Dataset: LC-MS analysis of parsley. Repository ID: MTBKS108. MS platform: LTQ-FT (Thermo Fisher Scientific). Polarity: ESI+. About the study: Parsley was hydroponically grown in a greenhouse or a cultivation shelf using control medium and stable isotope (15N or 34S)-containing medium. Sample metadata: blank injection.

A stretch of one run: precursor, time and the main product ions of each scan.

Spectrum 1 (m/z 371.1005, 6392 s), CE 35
low [below 5%]: m/z 281.150, 282.114, 305.728, 326.071, 327.129, 335.337, 338.933, 340.050, 352.888, 353.849, 361.896
mid [5-20%]: m/z 283.001, 356.901
top [above 50% of base peak]: m/z 355.099

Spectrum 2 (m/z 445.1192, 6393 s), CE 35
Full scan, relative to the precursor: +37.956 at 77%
low [below 5%]: m/z 192.987, 207.181, 281.165, 305.297, 358.141, 365.046, 382.780, 388.397, 398.338, 399.061, 399.723, 417.731, 427.806
mid [5-20%]: m/z 341.075, 371.038, 413.005, 416.395, 424.730, 426.353, 427.068
top [above 50% of base peak]: m/z 429.169

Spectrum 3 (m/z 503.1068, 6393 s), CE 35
low [below 5%]: m/z 146.977, 264.894, 298.978, 413.273, 448.874, 461.859, 477.870, 482.867, 485.875, 488.989
mid [5-20%]: m/z 221.133, 341.118, 364.423, 415.070, 447.935, 458.692, 480.371, 484.959, 487.712, 493.857
top [above 50% of base peak]: m/z 281.117

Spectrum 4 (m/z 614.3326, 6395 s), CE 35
mid [5-20%]: m/z 511.042, 538.981, 551.532, 569.763, 582.852
high [20-50%]: m/z 534.801, 546.085, 557.755, 571.817, 578.839, 591.021, 595.745, 599.920, 600.741, 605.691
top [above 50% of base peak]: m/z 570.526, 577.707, 585.767, 596.734, 599.122

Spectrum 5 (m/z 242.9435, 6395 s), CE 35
low [below 5%]: m/z 119.055, 121.107, 140.947, 147.166, 160.034, 169.069, 174.944, 187.140, 200.220, 200.965, 209.057, 215.196, 220.756
mid [5-20%]: m/z 198.831
top [above 50% of base peak]: m/z 225.011

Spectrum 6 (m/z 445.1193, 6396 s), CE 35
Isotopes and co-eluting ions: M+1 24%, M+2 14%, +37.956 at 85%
low [below 5%]: m/z 221.021, 232.064, 321.066, 340.226, 357.003, 358.674, 385.222, 399.192, 403.827, 408.261, 414.066, 414.922, 436.938
mid [5-20%]: m/z 341.055, 426.823, 427.887, 430.826
top [above 50% of base peak]: m/z 429.128

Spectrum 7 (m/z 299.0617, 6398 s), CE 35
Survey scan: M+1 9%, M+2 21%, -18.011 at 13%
low [below 5%]: m/z 149.030, 160.937, 175.217, 238.142, 239.117, 257.008, 263.053, 267.032, 283.988, 293.287
mid [5-20%]: m/z 270.897, 283.156, 289.996
top [above 50% of base peak]: m/z 281.002

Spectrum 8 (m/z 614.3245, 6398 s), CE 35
mid [5-20%]: m/z 514.074, 562.971, 568.095, 569.694, 585.701
high [20-50%]: m/z 552.757, 595.791, 596.562, 598.873, 609.999
top [above 50% of base peak]: m/z 413.745, 570.762, 585.046, 592.928

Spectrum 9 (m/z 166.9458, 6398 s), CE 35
high [20-50%]: m/z 150.902
top [above 50% of base peak]: m/z 148.878

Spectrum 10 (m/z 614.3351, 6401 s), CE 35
low [below 5%]: m/z 556.968, 570.583
mid [5-20%]: m/z 287.121, 449.916, 512.860, 539.695, 542.931, 552.855, 572.274, 583.971, 585.379, 586.173, 589.650, 599.887
high [20-50%]: m/z 549.982, 569.156, 582.645, 595.721, 598.944
top [above 50% of base peak]: m/z 596.742

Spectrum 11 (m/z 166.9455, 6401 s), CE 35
high [20-50%]: m/z 150.859
top [above 50% of base peak]: m/z 148.863

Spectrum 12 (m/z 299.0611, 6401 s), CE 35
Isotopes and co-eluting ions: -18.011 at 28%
mid [5-20%]: m/z 227.055, 282.134, 285.971
top [above 50% of base peak]: m/z 281.064
